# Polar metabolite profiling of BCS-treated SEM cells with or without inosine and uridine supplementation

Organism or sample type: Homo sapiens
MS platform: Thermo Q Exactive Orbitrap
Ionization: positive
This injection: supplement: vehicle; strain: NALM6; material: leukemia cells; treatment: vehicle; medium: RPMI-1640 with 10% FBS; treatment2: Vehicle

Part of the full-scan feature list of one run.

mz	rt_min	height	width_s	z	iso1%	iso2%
250.988	0.23	1.1e6	14	-	-	-
253.104	0.25	3.3e6	23	1	18	5
269.099	0.27	1.9e7	24	1	17	4
274.274	0.49	1.0e6	26	-	-	-
85.076	1.42	1.1e6	4	-	-	-
85.076	1.76	1.4e6	7	-	-	-
530.016	1.82	1.1e6	17	-	-	-
544.357	1.84	2.1e6	17	-	-	-
632.411	1.84	1.5e6	22	-	-	-
534.356	1.84	1.2e6	26	-	-	-
617.733	1.86	1.6e6	18	3	121	-
647.084	1.86	9.7e5	18	3	150	-
559.032	1.88	3.0e6	15	3	74	-
588.383	1.88	2.9e6	15	3	79	-
755.994	1.88	1.4e6	22	-	-	-
529.682	1.88	1.3e6	22	-	-	-
674.285	1.88	1.1e6	17	-	-	-
124.087	1.90	1.0e7	5	-	-	-
719.465	1.90	7.8e6	25	2	70	-
807.517	1.90	6.2e6	22	2	85	-
764.493	1.90	3.0e6	24	2	49	-
573.707	1.90	2.7e6	17	3	84	-
631.914	1.90	2.0e6	24	-	-	-
544.692	1.90	1.8e6	16	3	66	-
777.506	1.90	1.7e6	18	-	-	-
749.474	1.90	1.6e6	23	2	97	-
733.484	1.90	1.6e6	24	1	72	-
727.462	1.90	1.5e6	23	2	75	-
735.961	1.90	1.5e6	19	-	-	-
705.449	1.90	1.5e6	22	2	76	-
711.468	1.90	1.3e6	17	1	42	-
587.387	1.90	1.3e6	18	2	55	-
689.454	1.90	1.2e6	23	2	68	-
821.533	1.90	1.1e6	25	2	103	-
780.551	1.90	1.1e6	21	-	-	-
795.607	1.90	1.1e6	29	-	-	-
801.498	1.90	1.0e6	24	1	80	-
741.478	1.92	8.7e6	23	1	32	-
763.490	1.92	7.7e6	24	2	79	-
785.503	1.92	7.4e6	25	2	78	-
697.451	1.92	6.9e6	25	2	83	-
829.530	1.92	5.6e6	21	2	74	-
675.438	1.92	5.5e6	24	2	73	-
391.284	1.92	5.1e6	28	1	24	-
653.426	1.92	4.0e6	22	2	72	-
851.542	1.92	3.6e6	17	2	85	-
768.587	1.92	3.0e6	29	1	50	-
873.555	1.92	2.6e6	16	2	80	-
806.569	1.92	2.5e6	26	1	52	-
904.588	1.92	2.5e6	24	1	47	-
603.058	1.92	2.4e6	25	3	70	-
918.597	1.92	2.1e6	19	1	53	-
779.485	1.92	1.7e6	18	-	-	-
757.472	1.92	1.7e6	19	2	75	-
799.520	1.92	1.5e6	21	1	41	-
627.533	1.92	1.4e6	26	-	-	-
896.071	1.92	1.4e6	24	2	66	-
632.743	1.92	1.4e6	13	-	-	-
793.501	1.92	1.4e6	15	2	73	-
589.052	1.92	1.2e6	21	-	-	-
746.526	1.92	1.2e6	29	1	33	-
625.394	1.92	1.2e6	13	2	52	-
683.435	1.92	1.1e6	25	2	71	-
831.035	1.92	1.1e6	19	-	-	-
718.573	1.93	7.1e6	28	1	46	-
810.599	1.93	6.5e6	29	1	50	-
782.567	1.93	5.5e6	30	1	57	-
808.583	1.93	4.6e6	29	1	57	-
730.537	1.93	3.8e6	29	1	50	-
716.557	1.93	2.2e6	30	1	53	-
512.343	1.93	1.8e6	22	2	66	-
713.446	1.93	1.7e6	18	2	77	-
468.317	1.93	1.7e6	29	2	49	-
788.541	1.93	1.4e6	17	1	54	-
669.421	1.93	1.4e6	23	2	106	-
792.589	1.93	1.3e6	28	1	56	-
962.622	1.93	1.3e6	19	1	52	-
771.487	1.93	1.2e6	18	2	105	-
771.606	1.93	1.2e6	29	-	-	-
836.613	1.93	1.1e6	23	1	54	-
814.557	1.93	1.1e6	24	1	57	-
786.598	1.95	3.9e7	29	1	48	-
732.552	1.95	3.9e7	29	1	44	21
784.583	1.95	9.8e6	30	1	49	-
768.551	1.95	5.5e6	44	1	47	-
747.608	1.95	3.8e6	30	-	-	-
790.556	1.95	3.5e6	22	1	49	29
631.413	1.95	3.0e6	26	-	-	-
756.551	1.95	2.7e6	26	1	51	-
701.556	1.95	2.5e6	24	1	41	-
744.552	1.95	2.2e6	37	1	47	-
691.433	1.95	1.8e6	20	2	69	-
490.330	1.95	1.8e6	26	-	-	-
832.587	1.95	1.7e6	21	1	48	-
609.399	1.95	1.6e6	17	2	66	-
618.401	1.95	1.3e6	14	-	-	-
917.582	1.95	1.2e6	20	2	89	-
702.498	1.95	1.2e6	18	1	46	-
661.423	1.95	1.1e6	20	2	73	-
887.566	1.95	1.1e6	24	1	55	-
647.909	1.95	1.0e6	18	-	-	-
760.582	1.97	7.7e7	29	1	50	13
758.567	1.97	2.4e7	28	1	46	-
703.573	1.97	1.6e7	24	1	41	-
741.980	1.97	6.1e6	23	2	47	-
706.536	1.97	4.3e6	26	1	47	12
84.508	1.97	4.2e6	26	-	-	-
812.613	1.97	4.0e6	30	1	47	-
830.542	1.97	3.4e6	19	1	38	-
874.569	1.97	3.1e6	21	1	43	-
184.073	1.97	2.9e6	28	-	-	-
720.587	1.97	2.7e6	28	1	43	-
794.603	1.97	2.2e6	29	-	-	-
81.394	1.97	2.1e6	24	-	-	-
704.523	1.97	2.0e6	25	1	42	-
84.620	1.97	2.0e6	13	-	-	-
87.399	1.97	2.0e6	28	-	-	-
796.618	1.97	2.0e6	30	-	-	-
724.526	1.97	1.9e6	44	1	59	-
834.602	1.97	1.9e6	18	-	-	-
895.569	1.97	1.7e6	16	-	-	-
755.493	1.97	1.5e6	22	-	-	-
762.527	1.97	1.4e6	25	1	44	-
766.535	1.97	1.4e6	39	-	-	-
787.008	1.97	1.4e6	18	-	-	-
800.020	1.97	1.3e6	22	-	-	-
84.284	1.97	1.3e6	23	-	-	-
446.303	1.97	1.3e6	11	2	49	-
733.982	1.97	1.3e6	22	2	89	-
556.369	1.97	1.2e6	22	2	60	-
779.987	1.97	1.1e6	21	-	-	-
750.540	1.97	1.1e6	30	1	69	-
87.623	1.97	1.1e6	28	-	-	-
788.613	1.99	2.4e7	37	1	47	12
474.009	1.99	9.1e6	21	1	19	14
746.568	1.99	4.8e6	34	1	49	15
744.589	1.99	4.4e6	29	1	46	-
446.992	1.99	4.0e6	42	1	24	-
772.582	1.99	2.7e6	28	1	47	-
774.597	1.99	2.4e6	36	1	47	-
770.602	1.99	2.2e6	29	-	-	-
735.460	1.99	1.8e6	21	-	-	-
752.556	1.99	1.6e6	42	1	55	-
814.629	1.99	1.6e6	34	1	61	29
377.262	1.99	1.6e6	24	-	-	-
718.537	1.99	1.6e6	31	-	-	-
870.993	1.99	1.5e6	28	1	40	-
766.571	1.99	1.4e6	29	1	55	-
827.001	1.99	1.4e6	23	-	-	-
778.008	1.99	1.3e6	16	2	52	-
711.969	1.99	1.2e6	25	-	-	-
692.556	1.99	1.1e6	23	-	-	-
400.253	1.99	1.1e6	26	-	-	-
442.037	2.01	6.2e7	16	1	18	7
393.285	2.01	1.4e7	28	1	22	-
746.604	2.01	7.8e6	34	-	-	-
406.999	2.01	2.9e6	17	1	15	-
434.312	2.01	2.7e6	24	1	24	-
425.010	2.01	2.5e6	16	-	-	-
748.614	2.01	1.3e6	29	-	-	-
748.524	2.01	1.1e6	32	1	60	-
462.966	2.01	1.1e6	29	-	-	-
866.035	2.03	1.2e6	11	1	47	58
378.968	2.03	1.0e6	16	-	-	-
716.433	2.05	1.0e7	24	-	-	-
376.259	2.05	6.8e6	26	-	-	-
782.472	2.05	3.9e6	22	2	65	-
760.960	2.05	3.5e6	25	2	55	-
804.987	2.05	2.4e6	21	-	-	-
772.618	2.05	2.0e6	37	1	56	-
705.582	2.05	1.8e6	22	-	-	-
774.634	2.05	1.8e6	29	-	-	-
84.620	2.05	1.6e6	24	-	-	-
695.925	2.05	1.2e6	21	-	-	-
557.011	2.07	1.7e6	25	-	-	-
509.312	2.07	1.5e6	20	-	-	-
571.686	2.07	1.3e6	25	3	90	-
813.681	2.07	1.2e6	32	1	54	-
848.511	2.07	1.1e6	18	-	-	-
329.004	2.07	1.1e6	37	-	-	-
423.274	2.07	1.1e6	22	2	58	-
490.831	2.07	9.9e5	25	-	-	-
343.187	2.07	9.8e5	24	-	-	-
399.248	2.09	6.9e6	30	2	36	-
443.272	2.09	4.5e6	22	2	52	-
498.310	2.09	3.1e6	23	3	79	-
524.371	2.09	1.7e6	25	1	31	-
379.248	2.09	1.6e6	21	-	-	-
312.325	2.09	1.3e6	33	-	-	-
327.008	2.09	1.2e6	37	-	-	-
487.800	2.09	1.1e6	18	-	-	-
384.295	2.09	1.1e6	25	-	-	-
672.408	2.11	1.3e7	23	2	59	-
650.395	2.11	1.2e7	23	2	62	-
628.381	2.11	1.2e7	22	2	63	-
694.420	2.11	1.2e7	24	2	63	-
606.369	2.11	1.1e7	21	2	60	-
736.431	2.11	1.0e7	20	1	36	-
584.356	2.11	8.2e6	23	2	61	-
738.446	2.11	7.2e6	24	2	77	-
716.935	2.11	6.1e6	24	2	48	-
421.259	2.11	5.9e6	22	2	45	-
760.460	2.11	4.9e6	22	-	-	-
824.483	2.11	4.9e6	18	1	43	-
512.985	2.11	3.6e6	26	3	66	-
465.285	2.11	3.3e6	24	2	53	-
868.509	2.11	2.8e6	20	1	47	-
483.634	2.11	2.7e6	22	3	63	-
804.486	2.11	2.4e6	19	1	45	-
740.463	2.11	2.3e6	20	-	-	-
176.071	2.11	2.3e6	21	-	-	-
826.497	2.11	1.9e6	22	1	44	-
518.819	2.11	1.8e6	22	-	-	-
377.734	2.11	1.7e6	22	-	-	-
468.959	2.11	1.5e6	22	3	65	-
912.536	2.11	1.5e6	20	1	49	-
357.235	2.11	1.5e6	22	2	43	-
368.719	2.11	1.5e6	21	-	-	-
784.488	2.11	1.3e6	23	-	-	-
401.262	2.11	1.3e6	20	-	-	-
586.697	2.11	1.2e6	14	-	-	-
692.404	2.13	1.3e7	20	1	36	-
780.456	2.13	7.2e6	20	1	36	-
335.105	2.13	6.0e6	21	1	18	-
160.043	2.13	5.0e6	21	-	-	-
562.844	2.13	3.7e6	22	2	39	-
695.423	2.13	3.6e6	25	-	-	-
696.436	2.13	3.4e6	20	-	-	-
542.336	2.13	2.6e6	25	3	91	-
496.339	2.13	1.6e6	21	1	27	-
739.951	2.13	9.8e5	21	-	-	-
226.180	2.15	3.2e7	18	1	14	-
244.190	2.15	1.8e7	18	1	13	-
527.661	2.15	3.0e6	28	3	78	-
557.346	2.15	1.6e6	28	3	68	-
302.243	2.15	1.1e6	21	-	-	-
474.291	2.15	1.0e6	18	-	-	-
346.706	2.15	9.9e5	22	-	-	-
377.233	2.16	4.7e6	20	1	13	-
518.318	2.16	2.9e6	20	-	-	-
355.219	2.16	2.3e6	21	-	-	-
496.304	2.16	2.2e6	21	2	42	-
487.298	2.16	2.1e6	24	-	-	-
309.227	2.16	1.8e6	23	-	-	-
180.175	2.16	1.4e6	10	-	-	-
208.169	2.16	1.3e6	18	-	-	-
586.362	2.16	1.2e6	28	-	-	-
229.199	2.16	1.1e6	49	-	-	-
648.379	2.18	1.6e7	18	1	31	-
604.354	2.18	1.5e7	18	1	31	-
520.333	2.18	7.7e6	16	1	22	-
564.358	2.18	7.4e6	17	1	23	-
608.385	2.18	6.9e6	18	1	22	-
562.343	2.18	6.9e6	23	-	-	-
652.411	2.18	4.8e6	18	-	-	-
540.330	2.18	4.5e6	21	2	57	-
198.185	2.18	1.7e6	24	-	-	-
212.164	2.20	8.8e6	14	1	12	-
230.175	2.20	3.9e6	13	1	13	-
560.327	2.22	1.2e7	18	1	30	-
124.087	2.22	7.1e6	9	-	-	-
476.306	2.22	6.6e6	15	1	25	-
516.301	2.24	9.2e6	16	1	26	-
472.275	2.26	5.7e6	14	1	24	-
432.280	2.26	4.7e6	16	1	21	-
240.162	2.26	1.5e6	24	-	-	-
241.170	2.28	6.0e6	25	-	-	-
198.149	2.28	4.9e6	8	1	14	-
388.253	2.28	4.0e6	10	1	20	-
149.060	2.28	2.8e6	38	-	-	-
428.248	2.28	2.4e6	18	1	24	-
216.159	2.28	1.7e6	8	-	-	-
216.196	2.28	1.6e6	20	-	-	-
163.075	2.28	1.0e6	44	-	-	-
343.295	2.28	9.9e5	14	-	-	-
344.227	2.30	3.6e6	10	1	16	-
251.185	2.30	1.5e6	33	-	-	-
260.185	2.30	1.1e6	23	-	-	-
470.068	2.32	1.4e7	17	1	20	9
242.174	2.32	1.9e6	31	-	-	-
300.201	2.34	2.6e6	21	-	-	-
283.175	2.34	1.7e6	18	-	-	-
239.066	2.37	7.8e6	13	1	11	-
214.180	2.37	1.3e6	43	-	-	-
239.149	2.41	8.7e6	22	1	12	-
256.175	2.41	1.9e6	23	-	-	-
184.133	2.41	1.4e6	16	-	-	-
195.123	2.51	8.3e6	21	1	10	-
192.159	2.51	1.3e6	18	-	-	-
192.069	2.57	1.3e6	16	-	-	-
170.117	2.59	3.8e6	18	-	-	-
114.091	2.59	2.8e6	12	-	-	-
142.123	2.59	1.4e6	18	-	-	-
121.076	2.59	1.1e6	12	-	-	-
167.081	2.60	7.8e6	13	1	9	-
188.128	2.60	1.4e6	18	-	-	-
149.071	2.60	1.1e6	12	-	-	-
151.096	2.70	4.6e6	12	1	6	-
298.096	2.74	7.8e6	13	1	11	4
170.045	2.74	2.7e6	13	1	9	-
188.055	2.78	1.5e6	14	-	-	-
246.170	2.80	1.5e6	18	-	-	-
155.081	2.85	1.1e6	10	-	-	-
477.950	2.87	4.7e6	29	-	-	-
466.907	2.91	2.4e6	15	1	17	19
502.041	2.91	1.6e6	7	-	-	-
878.876	2.91	1.1e6	10	1	40	36
873.920	2.93	1.4e6	20	1	48	32
450.933	2.95	9.8e6	14	1	17	13
124.087	2.95	8.6e6	5	1	5	-
123.055	2.95	5.1e6	9	1	6	-
85.076	2.95	1.3e6	11	-	-	-
445.977	3.01	1.6e8	43	1	18	13
232.154	3.01	4.6e6	14	1	9	-
410.940	3.01	2.2e6	45	-	-	-
353.116	3.03	2.1e6	48	-	-	-
165.048	3.03	1.7e6	15	-	-	-
448.976	3.07	3.5e6	37	-	-	-
257.076	3.12	1.2e7	38	-	-	-
185.092	3.14	1.2e7	15	1	9	-
647.458	3.14	8.4e6	94	1	45	-
445.945	3.14	1.2e6	36	-	-	-
445.952	3.14	1.1e6	32	-	-	-
221.121	3.20	1.7e6	48	1	12	-
258.080	3.20	1.3e6	38	-	-	-
220.118	3.28	1.8e7	51	-	-	-
170.081	3.30	4.2e6	15	1	10	-
343.113	3.31	1.4e6	24	1	17	-
113.071	3.39	1.2e6	15	-	-	-
130.159	3.49	2.8e6	78	-	-	-
127.086	3.51	1.6e6	11	-	-	-
129.104	3.53	1.6e6	5	-	-	-
180.087	3.60	4.7e6	24	1	7	-
120.081	3.60	2.4e6	6	-	-	-
124.087	3.62	4.9e6	3	1	6	-
172.060	3.62	1.7e6	18	1	9	-
143.081	3.70	2.1e6	8	-	-	-
126.101	3.74	1.0e6	31	-	-	-
136.062	3.77	1.1e7	16	1	5	-
166.086	3.81	1.4e7	29	1	10	-
120.081	3.81	6.8e6	13	1	8	-
124.087	3.81	4.9e6	3	-	-	-
130.159	3.81	2.9e6	14	-	-	-
172.106	3.81	1.7e6	28	-	-	-
176.113	3.83	2.5e7	30	-	-	-
129.105	3.83	1.4e7	30	-	-	-
128.101	3.87	1.2e6	30	-	-	-
114.066	3.89	4.9e6	14	1	5	-
117.085	3.89	4.0e6	16	1	4	-
175.110	3.91	2.4e6	28	-	-	-
289.055	3.93	5.3e6	25	1	12	2
124.087	3.97	1.7e6	8	-	-	-
136.062	4.00	3.1e6	10	-	-	-
114.066	4.00	2.8e6	10	-	-	-
86.096	4.18	4.3e6	6	-	-	-
92.110	4.23	2.1e6	10	-	-	-
222.097	4.25	1.2e6	5	-	-	-
132.102	4.27	2.0e7	16	-	-	-
139.119	4.27	1.2e7	16	-	-	-
204.123	4.27	1.3e6	23	-	-	-
120.065	4.31	1.5e6	24	1	7	-
129.105	4.33	2.9e6	17	-	-	-
173.092	4.35	1.8e6	23	1	11	-
129.105	4.39	2.3e6	5	-	-	-
148.060	4.39	1.9e6	54	1	7	-
414.005	4.45	2.2e8	75	1	17	8
809.977	4.45	2.3e7	70	1	35	23
378.968	4.45	2.7e6	68	1	16	-
202.071	4.45	1.8e6	23	-	-	-
89.997	4.45	1.1e6	35	-	-	-
139.119	4.58	1.5e7	14	-	-	-
187.180	4.60	3.7e6	15	1	12	-
414.034	4.60	1.3e6	80	1	17	-
129.105	4.64	1.1e6	22	-	-	-
92.110	4.71	5.7e6	9	-	-	-
192.087	4.71	3.2e6	35	-	-	-
528.074	4.71	1.1e6	32	1	26	-
132.102	4.73	4.3e7	22	1	0	-
139.119	4.73	2.4e7	13	-	-	-
133.105	4.73	3.1e6	24	1	5	-
118.086	4.75	7.0e7	21	1	6	-
86.096	4.75	1.4e7	17	1	6	-
245.065	4.75	1.8e6	28	1	11	-
138.116	4.75	1.2e6	21	-	-	-
150.058	4.79	4.2e6	6	-	-	-
263.076	4.81	3.9e6	24	1	12	-
156.072	4.91	2.4e7	7	-	-	-
127.061	4.91	2.8e6	21	1	5	-
442.037	4.91	2.6e6	20	1	20	9
199.108	4.96	1.2e6	27	-	-	-
156.072	4.98	2.9e7	12	-	-	-
150.058	4.98	1.3e7	23	1	6	5
138.049	4.98	1.0e7	23	-	-	-
133.032	4.98	5.6e6	21	1	6	6
188.071	5.00	4.7e6	25	-	-	-
205.097	5.00	3.8e6	24	-	-	-
109.063	5.00	1.9e6	22	-	-	-
158.068	5.00	1.4e6	21	-	-	-
104.053	5.00	9.9e5	21	-	-	-
216.134	5.02	1.2e6	24	-	-	-
